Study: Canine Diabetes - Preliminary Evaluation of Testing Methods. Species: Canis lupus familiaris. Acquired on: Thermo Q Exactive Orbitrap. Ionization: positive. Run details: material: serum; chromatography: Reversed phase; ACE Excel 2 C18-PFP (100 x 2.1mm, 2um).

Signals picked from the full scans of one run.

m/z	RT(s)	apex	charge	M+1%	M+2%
155.0861	130	5.2e5	-	-	-
143.1180	130	2.6e5	-	-	-
347.1476	130	2.5e5	-	-	-
263.1592	130	1.9e5	-	-	-
232.0261	130	2.9e5	-	-	-
186.9555	130	1.9e5	-	-	-
242.0812	131	1.1e6	1	13	-
139.9818	131	7.6e5	-	-	-
152.0314	131	5.2e5	-	-	-
90.0548	131	5.1e5	-	-	-
158.0023	131	3.6e5	-	-	-
81.5205	131	7.6e5	-	-	-
154.0468	131	9.2e5	-	-	-
70.0126	131	1.0e6	-	-	-
126.9979	131	3.1e5	-	-	-
120.0237	132	2.6e5	-	-	-
88.0392	132	2.4e5	-	-	-
171.1377	132	1.7e5	-	-	-
92.5222	132	2.2e5	-	-	-
208.0634	132	3.0e5	-	-	-
186.9804	133	2.3e5	-	-	-
131.0535	133	4.5e5	-	-	-
99.0335	133	2.1e5	-	-	-
91.0274	133	4.7e5	-	-	-
97.9913	133	2.3e5	-	-	-
146.0809	133	2.1e5	-	-	-
221.0914	134	4.0e5	-	-	-
125.0021	134	1.7e5	-	-	-
129.0258	134	3.2e5	-	-	-
120.0202	134	5.9e5	-	-	-
117.5178	135	6.4e5	-	-	-
108.5125	135	5.8e5	-	-	-
174.9910	135	2.8e5	-	-	-
213.9789	135	1.7e5	-	-	-
202.9849	135	2.1e5	-	-	-
141.0155	135	2.5e5	1	15	-
244.0921	136	1.4e6	1	10	-
140.0228	136	1.2e6	-	-	-
119.0337	136	3.7e5	-	-	-
151.5307	136	2.8e5	-	-	-
131.0176	136	2.5e5	-	-	-
84.0808	136	2.3e5	-	-	-
261.0274	136	4.3e5	1	7	-
266.0740	136	3.8e5	1	14	-
183.0410	136	5.6e5	2	15	-
113.0708	137	3.5e5	1	10	-
153.0630	137	3.3e5	-	-	-
166.0172	137	2.2e5	-	-	-
145.0428	137	8.2e5	-	-	-
233.0593	137	7.9e5	1	11	-
161.0118	137	3.4e5	-	-	-
190.0449	137	2.8e5	-	-	-
263.0206	137	2.3e5	-	-	-
105.0546	137	1.4e6	1	6	-
167.0461	137	2.2e5	-	-	-
149.0182	138	1.4e6	1	4	-
133.5348	138	1.2e6	-	-	-
247.0481	138	9.2e5	-	-	-
253.0655	138	4.4e5	1	10	-
262.0126	138	3.7e5	-	-	-
200.0000	138	3.2e5	-	-	-
99.0202	138	3.2e5	-	-	-
92.5174	138	2.9e5	-	-	-
271.0286	138	2.3e5	1	15	21
357.0648	138	2.3e5	1	20	-
81.0092	138	2.0e5	-	-	-
230.0329	138	4.6e5	-	-	-
265.0588	138	4.5e5	1	8	-
143.0012	138	2.9e5	-	-	-
246.0053	138	2.9e5	-	-	-
179.0222	138	2.7e5	-	-	-
173.0291	138	2.1e5	-	-	-
101.5229	138	1.1e6	-	-	-
293.0535	138	1.0e6	1	11	-
153.5463	138	8.5e5	-	-	-
184.0277	138	3.6e5	-	-	-
142.5402	138	3.0e5	-	-	-
193.0284	138	2.7e5	-	-	-
83.0216	138	2.4e5	-	-	-
178.0478	138	1.9e5	-	-	-
202.0381	138	3.1e5	-	-	-
191.0396	138	2.9e5	1	16	12
119.5335	138	2.7e5	-	-	-
171.0624	138	2.3e5	-	-	-
131.0703	138	2.3e5	-	-	-
235.0118	138	2.1e5	-	-	-
248.0424	138	1.9e5	-	-	-
203.0025	138	1.9e5	-	-	-
185.0401	138	1.7e5	-	-	-
125.0233	138	1.7e5	-	-	-
167.0291	139	4.4e5	-	-	-
111.0299	139	2.6e5	-	-	-
195.0240	139	2.3e5	-	-	-
184.9921	139	2.2e5	-	-	-
113.5326	139	1.8e5	-	-	-
102.0549	139	1.8e5	-	-	-
122.5379	139	5.0e5	-	-	-
104.0705	140	2.1e5	-	-	-
86.0600	141	2.6e5	-	-	-
233.1125	141	1.9e5	-	-	-
157.9733	142	1.9e5	-	-	-
164.9479	142	1.9e5	-	-	-
81.5206	142	5.4e5	-	-	-
100.0327	143	2.6e5	-	-	-
125.0023	143	2.0e5	-	-	-
102.0338	143	5.5e5	-	-	-
160.1076	143	3.3e5	-	-	-
166.9859	143	1.7e5	-	-	-
134.9863	143	2.2e5	-	-	-
203.1385	144	1.2e6	1	9	-
120.0236	144	2.8e5	1	14	-
99.0032	144	2.7e5	-	-	-
135.9452	144	2.7e5	-	-	-
106.9919	144	1.8e5	-	-	-
162.0069	144	2.4e5	-	-	-
92.5222	144	2.1e5	-	-	-
130.0078	144	2.0e5	-	-	-
184.1074	144	6.0e5	-	-	-
184.9851	144	5.5e5	-	-	-
91.0274	144	5.0e5	-	-	-
85.0284	144	4.8e5	-	-	-
96.1590	145	6.0e5	-	-	-
175.0219	145	1.1e6	-	-	-
234.0642	146	3.0e5	-	-	-
126.9896	146	1.8e5	-	-	-
81.5205	146	6.7e5	-	-	-
176.0658	146	5.3e5	-	-	-
176.0909	146	2.6e5	-	-	-
347.1476	146	5.8e5	-	-	-
110.0086	146	2.3e5	-	-	-
263.1956	146	1.1e6	1	18	-
432.2374	146	6.2e5	-	-	-
363.1198	146	2.1e5	-	-	-
245.1854	147	4.6e5	-	-	-
73.0281	147	3.9e5	-	-	-
285.1777	147	2.6e5	-	-	-
139.0752	147	2.4e5	-	-	-
91.1130	147	8.3e5	-	-	-
75.0311	147	6.6e5	-	-	-
301.1420	147	3.4e5	-	-	-
160.1030	147	3.1e5	-	-	-
216.0536	147	9.8e5	-	-	-
81.5206	147	8.3e5	-	-	-
137.1179	147	4.1e5	-	-	-
143.0701	147	2.8e5	-	-	-
125.0597	147	2.3e5	-	-	-
73.0281	147	3.8e5	-	-	-
213.0363	147	3.1e5	-	-	-
191.0545	148	2.0e5	-	-	-
273.0934	148	3.0e5	-	-	-
232.0261	149	3.5e5	-	-	-
167.0751	149	1.7e5	-	-	-
188.0540	149	1.0e6	-	-	-
132.2603	149	8.7e5	-	-	-
131.9408	150	7.0e5	-	-	-
70.0126	150	1.0e6	-	-	-
155.1064	150	1.8e5	-	-	-
103.0501	151	1.9e5	-	-	-
79.5195	151	1.9e5	-	-	-
128.1070	152	9.2e5	1	7	-
139.9631	153	3.8e5	-	-	-
100.0392	153	2.3e5	-	-	-
157.1220	153	1.8e5	-	-	-
157.0968	155	9.3e5	1	7	-
130.0862	156	7.4e5	1	7	-
294.1538	157	1.1e6	1	13	-
203.0074	161	3.3e5	-	-	-
226.0832	161	3.0e5	-	-	-
160.1328	163	8.8e5	1	8	-
113.0344	165	4.7e5	-	-	-
245.0761	165	1.8e5	-	-	-
158.1537	169	1.9e5	-	-	-
126.0660	169	1.3e6	-	-	-
280.0896	169	2.2e5	1	12	-
116.1069	170	1.0e6	1	8	-
121.0395	170	5.8e5	1	6	-
202.1068	171	6.8e5	1	9	-
164.0537	171	3.4e5	-	-	-
251.0743	171	4.1e5	1	9	-
229.0926	172	2.1e5	-	-	-
111.0440	174	1.8e5	-	-	-
127.0388	176	6.3e5	-	-	-
130.0861	176	3.9e5	-	-	-
276.1434	176	1.7e5	-	-	-
130.5256	177	1.9e5	-	-	-
157.9736	177	2.2e5	-	-	-
151.0390	180	6.6e5	1	8	-
167.0424	184	1.7e5	-	-	-
145.0604	184	1.8e5	-	-	-
171.1487	188	2.2e5	1	12	-
131.0701	189	3.2e5	1	8	-
153.0519	189	6.2e5	-	-	-
113.0596	189	8.2e5	1	5	-
186.9805	198	2.4e5	-	-	-
105.0032	199	2.7e5	-	-	-
111.0391	199	1.7e5	-	-	-
220.0365	200	3.4e5	1	6	-
171.0746	200	6.3e5	-	-	-
363.1538	200	3.5e5	-	-	-
119.0489	200	6.1e5	-	-	-
